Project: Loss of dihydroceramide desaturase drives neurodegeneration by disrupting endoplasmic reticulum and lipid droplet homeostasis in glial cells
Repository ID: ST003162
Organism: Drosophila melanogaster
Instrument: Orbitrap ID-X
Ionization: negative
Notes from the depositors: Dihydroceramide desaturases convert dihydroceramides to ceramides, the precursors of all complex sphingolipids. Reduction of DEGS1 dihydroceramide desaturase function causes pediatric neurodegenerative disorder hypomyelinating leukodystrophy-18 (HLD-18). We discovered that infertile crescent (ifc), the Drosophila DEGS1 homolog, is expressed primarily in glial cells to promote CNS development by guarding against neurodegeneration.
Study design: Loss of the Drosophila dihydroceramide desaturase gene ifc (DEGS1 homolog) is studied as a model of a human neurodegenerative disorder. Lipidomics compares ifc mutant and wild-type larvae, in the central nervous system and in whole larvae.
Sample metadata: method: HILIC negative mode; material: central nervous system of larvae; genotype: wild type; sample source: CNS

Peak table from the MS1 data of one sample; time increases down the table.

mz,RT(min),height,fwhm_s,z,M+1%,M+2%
194.903,2.51,2.7e3,49,-,-,-
112.040,2.51,2.3e3,9,-,-,-
111.009,2.51,2.2e3,55,-,-,-
146.036,2.51,2.2e3,24,-,-,-
266.090,2.51,1.8e3,7,-,-,-
68.996,2.51,1.7e3,20,-,-,-
134.045,2.55,1.1e4,15,-,-,-
87.045,2.55,8.6e3,92,-,-,-
133.041,2.55,6.5e3,20,-,-,-
105.019,2.55,5.2e3,33,-,-,-
108.020,2.55,4.4e3,26,-,-,-
101.024,2.55,4.3e3,7,-,-,-
142.041,2.55,4.2e3,40,-,-,-
118.041,2.55,4.1e3,26,-,-,-
109.942,2.55,3.7e3,26,-,-,-
130.051,2.55,3.7e3,29,-,-,-
136.040,2.55,3.6e3,40,-,-,-
115.051,2.55,3.0e3,38,-,-,-
154.087,2.55,2.9e3,29,-,-,-
86.025,2.55,2.4e3,31,-,-,-
94.004,2.55,2.2e3,17,-,-,-
100.040,2.55,2.1e3,18,-,-,-
124.051,2.55,1.8e3,35,-,-,-
91.040,2.58,2.5e4,11,-,-,-
134.893,2.58,1.4e4,9,-,-,-
172.063,2.58,6.5e3,29,-,-,-
109.041,2.58,5.9e3,28,-,-,-
302.066,2.58,5.9e3,11,-,-,-
110.025,2.58,5.6e3,15,-,-,-
71.014,2.58,5.4e3,15,-,-,-
91.039,2.58,5.2e3,11,-,-,-
156.041,2.58,4.6e3,11,-,-,-
171.102,2.58,4.6e3,37,-,-,-
167.836,2.58,4.4e3,11,-,-,-
132.900,2.58,4.4e3,13,-,-,-
134.864,2.58,4.4e3,7,-,-,-
94.013,2.58,4.2e3,20,-,-,-
130.957,2.58,2.9e3,11,-,-,-
213.186,2.58,2.7e3,50,-,-,-
107.036,2.58,1.8e3,11,-,-,-
